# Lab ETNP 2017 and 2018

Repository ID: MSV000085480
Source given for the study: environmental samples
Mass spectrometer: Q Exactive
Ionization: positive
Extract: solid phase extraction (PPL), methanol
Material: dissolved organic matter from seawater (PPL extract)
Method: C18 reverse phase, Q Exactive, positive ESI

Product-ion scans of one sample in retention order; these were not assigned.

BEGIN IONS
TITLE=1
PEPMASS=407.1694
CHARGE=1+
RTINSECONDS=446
107.085 14
119.086 14
145.101 13
157.101 14
171.116 12
241.124 13
255.138 14
269.157 13
283.131 13
297.146 14
315.158 13
329.173 20
343.188 17
371.182 16
375.141 17
389.151 15
389.199 20
407.165 100
END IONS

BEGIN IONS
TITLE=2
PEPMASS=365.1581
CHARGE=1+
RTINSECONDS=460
95.086 4
107.086 4
157.101 5
171.116 4
173.133 4
231.174 5
259.169 5
269.153 5
273.148 5
277.179 8
283.169 6
287.128 5
287.164 6
301.180 9
305.175 5
329.174 7
347.186 10
365.157 100
END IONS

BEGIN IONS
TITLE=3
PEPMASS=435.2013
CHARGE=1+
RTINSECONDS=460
81.070 12
93.070 12
95.086 12
107.086 20
109.101 12
119.086 20
121.101 17
123.081 14
133.101 17
147.081 13
157.101 13
171.117 15
199.112 13
297.148 12
357.170 14
399.180 12
417.188 22
435.208 100
END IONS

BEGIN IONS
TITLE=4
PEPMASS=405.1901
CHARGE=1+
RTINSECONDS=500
95.086 9
107.086 11
119.085 12
135.081 12
145.102 14
161.096 11
171.117 11
173.096 10
239.143 11
299.165 10
341.175 10
341.212 10
369.168 10
369.207 10
373.164 13
387.175 21
387.218 11
405.189 100
END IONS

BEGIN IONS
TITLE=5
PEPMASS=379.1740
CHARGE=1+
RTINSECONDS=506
107.085 10
109.065 9
119.086 11
121.101 9
145.102 10
199.148 9
241.122 9
255.139 10
287.163 9
301.179 10
315.195 8
329.138 9
329.174 10
343.189 10
347.146 8
361.156 11
361.205 16
379.172 100
END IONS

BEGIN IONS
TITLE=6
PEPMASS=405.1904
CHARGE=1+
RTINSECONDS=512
95.086 11
107.086 13
123.080 12
133.101 11
145.101 15
157.101 15
159.117 13
161.096 12
171.117 14
197.133 12
281.154 11
327.158 13
341.213 14
369.206 15
373.163 14
387.179 14
387.218 13
405.187 100
END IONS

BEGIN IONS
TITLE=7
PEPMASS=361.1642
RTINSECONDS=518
95.086 14
107.085 18
119.086 15
123.081 14
145.101 15
157.102 15
241.123 13
241.159 14
255.139 15
269.154 15
283.169 17
297.149 13
297.185 14
301.180 14
329.175 13
343.153 17
343.191 27
361.162 100
END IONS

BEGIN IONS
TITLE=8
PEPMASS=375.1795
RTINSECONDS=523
93.070 8
107.086 11
109.065 9
119.086 10
133.101 9
135.080 12
159.117 9
171.117 9
255.138 10
269.153 10
283.169 10
329.175 9
329.212 8
339.195 9
343.156 9
357.171 14
357.208 18
375.178 100
END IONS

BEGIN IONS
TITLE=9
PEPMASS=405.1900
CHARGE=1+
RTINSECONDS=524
81.070 10
93.070 13
107.086 11
109.065 9
119.086 9
121.101 9
145.101 9
157.102 10
159.117 9
187.112 9
267.139 9
327.196 9
341.176 9
369.207 14
373.164 12
387.181 12
387.218 10
405.187 100
END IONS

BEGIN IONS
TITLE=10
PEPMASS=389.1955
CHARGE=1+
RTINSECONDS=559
93.070 8
95.086 14
107.085 9
109.101 11
119.086 13
133.101 9
145.101 10
157.101 8
161.096 8
171.117 9
173.096 9
283.168 9
311.163 10
325.216 10
343.190 8
371.184 13
371.222 8
389.193 100
END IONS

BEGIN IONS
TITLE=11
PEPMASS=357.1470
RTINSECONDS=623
81.070 8
88.076 5
93.070 6
95.086 9
99.044 8
107.086 7
109.101 8
119.085 8
121.101 10
131.071 5
135.117 9
145.101 7
159.117 6
296.296 7
297.185 5
325.189 10
339.197 6
357.147 100
END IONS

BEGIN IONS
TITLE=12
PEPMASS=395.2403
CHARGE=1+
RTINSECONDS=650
81.070 20
85.065 9
89.060 8
93.070 11
95.086 16
105.070 8
107.085 12
109.101 17
113.096 11
117.055 10
119.085 11
121.102 17
133.101 13
147.117 11
157.102 9
159.117 10
171.116 11
395.237 100
END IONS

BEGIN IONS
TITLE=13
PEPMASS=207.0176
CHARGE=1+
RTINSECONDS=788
115.964 100
116.972 10
133.975 43
156.991 11
165.991 8
184.002 14
END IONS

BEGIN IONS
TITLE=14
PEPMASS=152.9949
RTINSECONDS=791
79.997 6
88.004 21
88.952 15
89.002 100
97.010 7
98.007 45
98.017 9
100.014 32
101.011 12
109.020 6
111.020 6
111.968 63
112.018 45
115.964 6
117.960 30
129.979 32
135.970 17
140.975 10
END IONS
